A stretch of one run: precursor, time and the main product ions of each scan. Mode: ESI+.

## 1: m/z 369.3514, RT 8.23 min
m/z (Th)  rel_int
134.9759  57
147.0279  54
149.0220  39
161.0197  62
175.0398  42
189.0856  40
203.0746  46
215.1196  43
219.2215  23
229.1178  42
233.1248  46
243.0935  100
247.2340  22
257.1566  53
259.1407  43
273.1896  32
287.1994  54
313.3083  21

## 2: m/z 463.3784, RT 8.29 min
m/z (Th)  rel_int
109.0908  6
121.0823  10
127.0296  15
135.0981  8
149.0878  7
163.1840  8
175.0888  8
177.0938  13
189.2355  6
201.0474  19
245.2125  12
263.1561  32
319.1686  36
399.3366  7
403.4246  9
417.3556  10
427.2667  15
445.2890  100

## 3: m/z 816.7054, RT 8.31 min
m/z (Th)  rel_int
184.0797  100
185.0935  15
631.8203  6
775.3188  3
780.5942  6
797.9501  12
798.5571  49
799.3223  6

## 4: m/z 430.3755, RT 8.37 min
m/z (Th)  rel_int
149.0840  5
163.0236  11
163.9552  20
164.9944  100
165.9989  44
175.0415  5
177.0822  7
191.1114  5
205.0453  34
206.0177  10
219.0491  8
220.0457  6
233.1606  4
341.0603  9
342.0564  26
387.3596  5
402.2957  17
412.3816  23

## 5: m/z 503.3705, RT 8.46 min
m/z (Th)  rel_int
221.0471  11
280.9676  100
298.6750  6
303.1470  12
337.3620  8
340.9998  11
359.3005  46
415.0453  16
434.9471  3
457.0846  5
484.7651  4
485.3686  10

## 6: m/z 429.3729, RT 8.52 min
m/z (Th)  rel_int
137.0030  4
149.0187  5
163.0079  16
164.9962  100
175.0225  8
177.0169  5
179.0495  4
191.0296  7
201.0273  4
205.0517  21
215.0811  3
219.0189  10
233.0492  6
303.1849  4
340.9628  14
359.0735  4
401.2643  17
411.2974  17

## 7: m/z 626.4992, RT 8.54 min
m/z (Th)  rel_int
264.2217  100
339.2386  11
446.2700  38
448.5156  10
464.3243  14
465.3073  6

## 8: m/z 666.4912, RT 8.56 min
m/z (Th)  rel_int
393.3622  12
395.4586  5
466.3365  17
486.3968  100
487.4798  14
504.4217  71
505.5169  11
522.5903  6
546.3265  3
575.7316  6
577.2310  3
617.1281  3
648.4606  78
649.3087  10
657.5993  3

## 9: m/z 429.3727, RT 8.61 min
m/z (Th)  rel_int
137.0130  4
149.0270  5
162.9873  16
165.0119  100
175.0370  7
177.0281  5
178.9996  4
189.0248  3
191.0374  8
201.0521  4
203.1488  3
205.0360  23
215.1474  3
219.0267  9
233.1473  5
340.9910  13
401.2346  17
411.2833  15

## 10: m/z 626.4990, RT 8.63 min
m/z (Th)  rel_int
264.2152  100
339.2586  15
340.2314  4
446.3254  37
448.4181  9
464.3445  14
465.4062  6

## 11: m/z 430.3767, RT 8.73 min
m/z (Th)  rel_int
137.0097  4
149.0426  5
163.0352  12
164.0181  26
164.9926  100
166.0202  31
175.0034  4
176.9944  5
191.1129  6
205.0402  36
206.0229  9
219.1318  6
220.0456  4
341.9554  10
387.3646  5
401.2760  5
402.2989  12
412.2917  16

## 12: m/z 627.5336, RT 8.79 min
m/z (Th)  rel_int
203.1586  4
264.2156  37
265.2315  15
269.1667  6
339.2990  3
341.2473  100
446.3058  13
447.3242  9
448.3553  3
464.3184  3
465.3129  5
466.3939  3

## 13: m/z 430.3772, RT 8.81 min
m/z (Th)  rel_int
136.0592  4
137.0052  4
149.0202  5
163.0041  10
163.9695  28
164.9909  100
165.9938  33
175.0029  4
177.0243  4
190.9996  7
205.0542  38
206.0347  7
219.1112  6
220.0096  4
341.9886  10
387.2330  6
402.3105  14
412.3047  13

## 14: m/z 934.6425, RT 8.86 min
m/z (Th)  rel_int
639.4604  8
675.3715  6
693.0252  26
731.4924  25
748.8815  100
787.3146  5
804.5544  8
805.0778  12
843.4839  6
860.4274  12
860.9736  11

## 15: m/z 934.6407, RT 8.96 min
m/z (Th)  rel_int
283.0417  6
527.2924  4
629.4741  10
675.3661  5
692.9979  16
731.3127  19
748.9092  100
749.4546  4
787.4736  14
804.8537  17
843.5035  5
860.7649  23
866.4177  8
899.5970  12
914.0003  5
916.8564  8

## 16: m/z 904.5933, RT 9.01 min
m/z (Th)  rel_int
287.0074  31
313.2266  5
576.5436  4
577.8365  6
599.4983  46
603.3649  54
604.5400  100
605.5461  18
629.2654  7
630.5709  13
631.6348  6
719.6361  5
817.6301  6
836.5294  12
845.3793  7
886.6467  44

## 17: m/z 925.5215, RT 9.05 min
m/z (Th)  rel_int
276.9525  6
339.2058  9
341.1391  6
479.2751  13
539.5034  7
576.4147  6
577.4724  66
578.5511  18
601.4545  4
603.5053  65
625.1647  17
625.7332  15
665.5936  12
774.0487  6
781.5029  12
865.3175  9
866.9568  8
907.7737  100

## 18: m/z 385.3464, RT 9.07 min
m/z (Th)  rel_int
96.9109   15
108.9378  15
122.9801  4
145.0672  4
159.1258  4
163.0129  4
187.0612  4
201.0975  5
213.1432  4
215.0896  4
219.1807  4
227.1134  5
241.1416  11
255.1283  10
259.1347  6
283.2158  4
311.1796  6
367.2386  100

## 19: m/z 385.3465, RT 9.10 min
m/z (Th)  rel_int
96.9534   19
108.9357  18
145.0816  4
159.0198  5
187.0131  5
201.0715  6
213.1467  4
215.1258  5
227.1261  5
231.1615  4
233.2201  4
241.1370  13
255.1286  12
259.2472  6
273.2771  5
283.1378  4
311.2420  5
367.2634  100

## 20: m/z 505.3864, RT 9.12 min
m/z (Th)  rel_int
167.1367  3
201.1249  14
221.2697  3
223.0545  17
280.9728  28
283.0943  28
305.1984  25
339.3114  33
343.0607  8
361.1974  100
417.0775  10
436.8681  6
445.1770  9
458.9450  5
486.4455  9
487.3838  30
488.3410  3
489.0591  6

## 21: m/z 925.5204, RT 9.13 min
m/z (Th)  rel_int
311.1739  10
567.3135  13
577.5645  65
578.3558  11
579.7324  10
601.7732  7
603.4131  9
612.0698  10
625.4418  23
651.5359  23
652.5963  8
653.4069  5
776.3098  6
785.4940  5
857.2815  13
865.6813  6
907.7559  100
908.6002  6

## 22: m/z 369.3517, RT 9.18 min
m/z (Th)  rel_int
135.0234  50
147.0303  51
149.0334  38
161.0567  62
175.0418  42
189.0496  47
203.0942  44
215.0738  38
217.1177  24
219.0903  19
229.1409  32
233.1610  51
243.1480  100
247.1476  20
257.1145  54
259.1857  47
273.1781  37
287.1701  51

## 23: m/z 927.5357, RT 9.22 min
m/z (Th)  rel_int
287.0681  31
313.2651  11
344.4083  8
345.3987  8
571.4105  7
577.5036  53
578.5598  15
603.5251  23
605.5262  21
627.5820  40
634.7681  10
653.7198  22
655.4889  11
782.5942  8
840.8649  9
880.7249  16
909.4346  100
909.9468  74

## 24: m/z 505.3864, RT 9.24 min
m/z (Th)  rel_int
201.1375  9
223.1189  10
281.1008  22
282.0885  10
283.0941  26
287.1667  3
305.2007  19
339.2237  62
343.0557  6
361.1590  100
415.1073  3
417.0518  18
420.0081  3
436.7683  9
445.2448  9
458.8618  4
486.4103  16
487.4264  31

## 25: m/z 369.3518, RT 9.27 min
m/z (Th)  rel_int
135.0165  49
147.0016  52
149.0235  42
161.0430  69
175.0524  37
189.0718  47
203.1134  52
215.0972  45
217.2070  22
219.1319  22
229.1306  34
233.1505  52
243.1077  100
247.1596  21
257.1237  52
259.1567  53
273.1652  38
287.1623  51

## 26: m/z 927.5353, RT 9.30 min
m/z (Th)  rel_int
234.0318  9
287.0355  85
437.2268  7
480.3289  9
525.3184  18
577.4604  38
578.6835  6
601.5061  7
603.5736  32
605.6467  10
627.5583  72
629.4490  13
653.4574  29
825.6842  15
831.5920  7
869.3297  9
891.9938  16
909.7512  100

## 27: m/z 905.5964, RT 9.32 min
m/z (Th)  rel_int
283.0269  15
286.9659  17
575.4026  14
576.4537  7
577.5291  70
599.7434  7
600.5394  31
603.5674  31
604.5775  22
605.5059  100
623.4227  7
631.5701  77
633.7715  4
645.5739  31
773.1437  3
837.6815  4
862.6877  5
887.6057  43

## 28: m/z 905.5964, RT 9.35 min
m/z (Th)  rel_int
283.2086  11
286.9989  22
491.4045  4
575.4481  6
577.4978  88
599.6309  11
600.4727  34
603.5443  36
604.5156  33
605.5385  100
606.8159  5
631.5122  84
645.4655  39
649.3600  7
837.6322  9
846.4733  5
887.5568  36
888.2706  4

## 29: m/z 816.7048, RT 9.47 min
m/z (Th)  rel_int
184.0026  100
185.0126  17
645.4970  3
647.4873  21
675.6816  3
730.9938  4
798.5945  41

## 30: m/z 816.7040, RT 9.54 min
m/z (Th)  rel_int
184.0323  100
185.1015  13
512.0137  4
647.4479  19
748.2307  7
757.1847  3
758.3162  4
798.4899  34

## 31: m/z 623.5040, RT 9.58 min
m/z (Th)  rel_int
145.0436  13
155.0807  13
159.0836  13
169.0682  15
171.1490  15
181.1097  13
183.1001  11
185.0950  11
197.1077  14
199.0437  17
209.1505  11
211.1886  12
225.1360  11
239.0974  13
313.1781  95
337.2208  100
339.2302  12
605.3459  16

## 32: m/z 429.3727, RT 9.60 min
m/z (Th)  rel_int
136.9881  4
148.9784  5
163.0045  15
164.9883  100
175.0332  6
177.1062  6
179.0057  4
189.0399  3
191.1435  7
201.0389  4
205.0567  22
219.0529  9
233.0776  4
340.9367  9
401.2456  15
411.2738  15

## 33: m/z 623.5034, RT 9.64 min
m/z (Th)  rel_int
155.0369  12
157.0975  15
159.0519  14
169.1192  16
170.9862  19
173.0077  14
181.1781  15
183.1333  13
185.1735  16
197.0151  10
201.1628  11
225.1286  10
239.1556  16
293.2154  11
313.2031  100
337.2155  87
339.3937  10
605.5497  12

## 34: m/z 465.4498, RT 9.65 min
m/z (Th)  rel_int
126.9649  6
135.0209  4
200.1136  4
201.1144  3
247.1600  6
264.2160  100
265.2054  67
282.2036  7
283.2227  3
434.2605  5
435.3594  4
446.3405  25
447.3174  23

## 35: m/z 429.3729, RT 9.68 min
m/z (Th)  rel_int
137.0155  4
149.0328  5
163.0314  15
165.0071  100
175.0223  7
176.9889  5
179.0432  4
191.0021  8
201.0193  4
205.0637  22
219.0507  9
233.0604  4
303.1486  3
340.9864  9
401.2847  15
411.2991  17

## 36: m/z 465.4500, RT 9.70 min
m/z (Th)  rel_int
126.9640  6
135.0211  4
200.1255  4
201.0779  4
247.1891  6
264.2455  100
265.1948  65
282.1841  7
283.2057  3
434.3167  4
435.2523  4
446.3268  24
447.2508  24

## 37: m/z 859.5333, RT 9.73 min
m/z (Th)  rel_int
269.0528  12
283.0000  5
531.3159  15
577.4865  35
599.6780  13
652.5864  12
673.4120  22
735.3138  12
744.0536  14
772.6556  34
783.3972  13
791.2728  7
799.3610  38
801.3636  5
813.6269  26
816.3963  100
840.5958  36

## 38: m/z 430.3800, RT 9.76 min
m/z (Th)  rel_int
136.0018  4
148.9993  5
163.0088  9
163.9895  36
164.9931  100
165.9755  16
175.0438  4
176.9809  5
191.0161  7
205.0497  51
206.0254  5
219.0261  6
341.9443  5
387.2599  7
401.2616  8
402.3011  5
411.3338  6
412.2834  7

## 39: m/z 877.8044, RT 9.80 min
m/z (Th)  rel_int
575.4052  3
577.4880  72
578.4359  100
603.4520  42
604.4473  58
694.5599  4
809.4747  20
817.8007  5
818.4899  14
859.7795  6
860.5225  31

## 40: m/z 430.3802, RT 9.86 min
m/z (Th)  rel_int
136.0188  4
137.0035  4
149.0065  6
163.0088  10
163.9754  31
165.0155  100
166.0166  14
175.0343  4
176.9821  6
191.0237  6
205.0457  48
219.0464  7
341.9699  4
387.2836  8
401.3020  9
402.3165  5
411.3196  7
412.2970  5

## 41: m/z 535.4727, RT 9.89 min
m/z (Th)  rel_int
121.0521  4
123.0091  10
135.0065  27
137.0513  5
149.1449  15
163.0452  4
179.0215  3
191.1668  23
196.9624  3
209.1865  100
235.2209  5
253.0718  39
265.1842  12
461.4405  11
474.8111  3
517.2950  12

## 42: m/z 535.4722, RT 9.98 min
m/z (Th)  rel_int
121.1431  3
123.1194  11
135.1342  23
137.1094  9
149.1408  13
151.1425  5
153.0490  4
165.1439  3
191.2198  33
196.9186  4
209.0659  100
235.2567  8
253.1385  37
265.1384  11
461.5056  14
466.9245  6
488.9068  3
517.3331  17

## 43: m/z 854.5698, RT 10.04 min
m/z (Th)  rel_int
262.9550  8
324.9617  10
463.9579  12
494.2263  9
526.5217  37
568.5804  11
578.5134  14
579.5455  6
580.5728  35
597.2728  6
598.4526  18
606.3278  11
638.6860  9
664.5001  17
767.4294  25
794.3382  100
795.4692  49
836.4420  20

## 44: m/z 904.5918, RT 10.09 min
m/z (Th)  rel_int
287.0183  100
287.8667  8
576.5887  5
577.5646  20
578.3578  4
599.5157  41
603.5819  47
604.5749  85
605.6102  13
607.6793  5
629.6876  3
630.6845  19
647.2222  10
648.1502  7
775.3246  4
836.5862  9
886.8552  35
887.5961  7

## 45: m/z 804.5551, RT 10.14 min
m/z (Th)  rel_int
183.9592  100
649.6266  14
745.4398  11
785.3402  5

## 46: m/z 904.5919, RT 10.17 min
m/z (Th)  rel_int
287.0239  83
288.0801  11
575.5464  7
576.7213  10
577.5593  8
599.5126  32
601.7720  7
602.6436  7
603.5741  53
604.4777  100
605.5043  15
629.6243  9
630.4723  14
647.1810  10
649.2280  7
819.5393  7
868.3828  11
886.5648  41

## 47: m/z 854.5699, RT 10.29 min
m/z (Th)  rel_int
485.1799  20
526.3642  21
550.4193  29
553.7273  5
568.4061  49
571.5867  15
577.6821  10
580.6874  11
597.5466  16
598.2296  13
670.7206  21
700.7715  10
748.6774  16
767.4097  25
786.6296  41
794.1306  97
794.6343  78
795.3715  100

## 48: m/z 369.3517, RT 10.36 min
m/z (Th)  rel_int
134.9993  60
147.0079  64
149.0130  46
161.0250  76
175.0383  43
189.0747  55
201.0795  25
203.0653  52
215.0811  44
217.1124  26
229.1093  44
233.1496  59
243.1157  100
247.1566  25
257.1340  59
259.1465  53
273.1999  37
287.1929  55

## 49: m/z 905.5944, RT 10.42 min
m/z (Th)  rel_int
283.0672  35
287.0274  21
577.4836  24
599.6291  10
600.4893  27
603.5441  10
604.5165  14
605.4139  58
607.5331  7
623.4692  10
630.6329  6
631.5579  27
645.5158  100
785.5016  5
886.5409  4
887.5822  29

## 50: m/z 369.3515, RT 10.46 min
m/z (Th)  rel_int
135.0152  50
147.0165  55
149.0534  33
161.0290  60
175.0641  38
189.0511  45
201.0888  24
203.1815  43
215.1139  37
217.0964  21
219.0734  21
229.2135  31
233.1256  52
243.1617  100
257.1382  49
259.1603  41
273.1757  35
287.1620  49

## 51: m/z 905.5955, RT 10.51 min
m/z (Th)  rel_int
283.0259  41
287.0078  35
577.5297  36
599.4564  8
600.4387  39
603.5682  26
604.4821  12
605.5356  34
607.6313  4
623.3796  10
631.5021  37
633.6796  3
645.5096  100
785.6397  6
798.5505  5
805.7695  4
845.3956  9
887.7495  16

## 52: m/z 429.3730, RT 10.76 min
m/z (Th)  rel_int
137.0224  4
149.0041  5
163.0213  14
165.0154  100
175.0455  6
176.9914  4
191.0181  7
201.0499  4
203.0364  3
205.0652  22
219.0208  10
233.0450  5
303.1597  3
340.9771  10
359.0042  3
401.2745  15
411.2773  17

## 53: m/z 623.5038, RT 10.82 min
m/z (Th)  rel_int
154.9963  14
157.0768  15
169.0659  18
171.0589  15
182.9915  14
185.1818  14
197.0675  14
199.0611  15
201.1167  11
209.1323  17
211.0452  11
213.1734  13
223.1312  11
225.1406  11
239.0985  17
313.2280  100
337.2052  48
367.2622  12

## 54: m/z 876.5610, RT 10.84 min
m/z (Th)  rel_int
575.4495  4
576.5220  22
577.5746  4
578.5541  9
601.7432  4
602.5278  26
603.6472  3
604.7156  4
693.3904  14
808.4405  26
817.2924  100
858.7036  19

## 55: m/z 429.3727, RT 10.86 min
m/z (Th)  rel_int
137.0657  4
148.9910  4
162.9930  15
164.9819  100
175.0369  7
177.0295  5
191.0149  7
200.9892  4
205.0364  21
219.0506  10
233.0726  4
340.9652  12
401.2702  15
411.2978  16

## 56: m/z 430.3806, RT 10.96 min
m/z (Th)  rel_int
120.9453  6
136.0172  6
137.1006  4
149.0410  5
163.0200  7
164.0000  54
165.0017  100
165.9907  12
175.0332  4
177.0215  5
191.0093  6
205.0294  61
219.0319  6
341.9736  3
387.2555  12
401.2807  6
411.3434  5
412.2954  4

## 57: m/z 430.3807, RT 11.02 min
m/z (Th)  rel_int
120.9640  6
135.9639  6
137.0178  5
149.0049  4
163.0192  8
163.9981  49
164.9837  100
166.0164  9
175.0164  4
177.0102  6
190.9985  5
205.0638  57
219.0509  5
387.2733  11
401.3300  6
411.3102  5
412.2854  3

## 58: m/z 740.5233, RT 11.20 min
m/z (Th)  rel_int
458.2288  13
599.0137  20
599.5903  100
681.3636  4

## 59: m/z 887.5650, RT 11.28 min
m/z (Th)  rel_int
282.9990  11
297.2727  4
373.0909  3
548.4545  5
627.7206  47
772.4153  7
802.3636  3
828.3171  10
828.8182  4
829.4791  100
836.5965  8
868.4546  3

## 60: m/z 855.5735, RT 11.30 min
m/z (Th)  rel_int
463.2257  6
465.3130  10
526.4143  9
544.2728  4
550.4969  19
551.4584  13
568.4124  7
569.4131  8
598.2745  12
599.4037  9
671.5144  32
768.3203  28
770.4944  8
795.5458  60
796.3809  100
797.6336  11
838.3127  9

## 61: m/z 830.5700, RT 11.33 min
m/z (Th)  rel_int
208.0562  3
520.4625  11
526.3232  11
550.4143  5
646.4200  14
647.6080  4
732.6533  4
743.3744  21
769.2601  7
770.3322  100
771.4321  49

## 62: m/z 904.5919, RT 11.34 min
m/z (Th)  rel_int
287.0714  100
339.4045  11
454.2211  11
486.3221  13
597.6746  13
599.5123  67
600.4564  19
603.3216  16
604.6829  57
632.5048  21
822.4002  14
823.0724  26
830.1404  14
836.5743  83
844.2837  24
845.2643  22
845.7725  15
886.6447  42

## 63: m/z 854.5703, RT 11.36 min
m/z (Th)  rel_int
512.1386  4
526.3126  9
550.4321  4
568.3613  16
670.5112  20
671.5541  10
766.2809  5
767.6467  4
794.3429  100
795.2908  67

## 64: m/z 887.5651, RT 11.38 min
m/z (Th)  rel_int
587.1934  14
627.1818  4
802.4977  34
824.1818  3
827.4525  11
829.4329  100
835.7803  8
869.4003  7

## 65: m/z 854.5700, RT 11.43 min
m/z (Th)  rel_int
228.0072  3
526.4692  5
550.5707  8
568.4421  7
599.5461  6
642.9513  3
670.4944  6
671.3704  7
747.4099  3
793.3099  4
793.9492  28
794.4527  55
795.4788  100

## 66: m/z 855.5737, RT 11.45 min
m/z (Th)  rel_int
309.3565  6
526.3754  10
550.3633  12
568.4151  16
569.2581  14
598.5086  4
671.4059  3
672.4651  6
795.3281  85
796.3632  100

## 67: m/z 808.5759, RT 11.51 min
m/z (Th)  rel_int
183.9876  100
185.0488  21
186.0772  10
373.2760  8
415.3148  5
480.1980  18
487.1642  18
528.2897  4
552.2417  51
623.4149  15
765.4681  15

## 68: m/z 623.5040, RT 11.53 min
m/z (Th)  rel_int
155.0845  11
157.0743  14
159.0257  15
167.0017  11
169.0741  17
170.9914  14
181.0201  10
183.1062  14
184.9901  13
197.0677  17
199.0883  13
209.1399  11
211.1654  11
223.0840  11
239.1383  11
313.2048  100
337.1639  36
367.1325  11

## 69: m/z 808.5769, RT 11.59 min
m/z (Th)  rel_int
183.9931  100
184.9921  25
185.9922  9
373.1379  9
480.2102  12
487.2703  14
530.2726  4
552.2173  47
623.4264  15
765.4250  18

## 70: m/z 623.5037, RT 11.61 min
m/z (Th)  rel_int
155.0027  13
157.0401  12
159.0122  17
169.1058  16
170.9708  17
173.1296  12
180.9955  14
182.9955  18
185.0003  16
197.0246  14
199.1469  12
209.0516  14
211.1861  16
213.1696  11
239.1479  17
313.2321  100
337.1933  37
367.3102  12

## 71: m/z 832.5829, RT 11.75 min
m/z (Th)  rel_int
207.9683  7
355.2291  7
521.2733  12
522.5620  17
526.3257  21
527.4141  6
546.1669  23
550.3332  21
551.4467  35
569.2366  6
649.1045  15
649.6941  26
734.5959  31
745.5201  46
747.4919  9
771.6577  16
772.3790  100
773.4660  51

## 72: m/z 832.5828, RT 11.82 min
m/z (Th)  rel_int
208.0541  13
251.0405  15
487.4073  14
520.4155  13
521.3632  22
522.5067  49
527.3580  33
545.4980  16
546.4947  12
550.5333  39
647.5332  27
649.3143  14
663.6831  47
701.7791  17
745.6185  96
771.5690  36
772.7715  100
773.5887  99

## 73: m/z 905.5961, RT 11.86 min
m/z (Th)  rel_int
287.0270  87
478.5855  16
577.5632  83
604.2651  40
605.7123  100
606.3636  5
607.3269  14
621.1396  15
625.3186  15
631.6181  96
648.3636  6
649.3188  23
803.3909  17
811.6694  16
837.2266  16
837.8006  44
845.3600  42
887.6682  47

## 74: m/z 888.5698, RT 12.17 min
m/z (Th)  rel_int
602.5054  4
625.6038  4
628.5444  8
782.5873  6
803.6835  4
820.5034  4
828.4879  100
830.4428  38
842.3959  10

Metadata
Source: Mus musculus
Mass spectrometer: LTQ-FT Thermo Scientific
Material: hepatocyte lipid droplets
Method: phospholipid positive mode LC-MS, FT-ICR
Genotype: wild type
Treatment: fed high-fat diet
Project: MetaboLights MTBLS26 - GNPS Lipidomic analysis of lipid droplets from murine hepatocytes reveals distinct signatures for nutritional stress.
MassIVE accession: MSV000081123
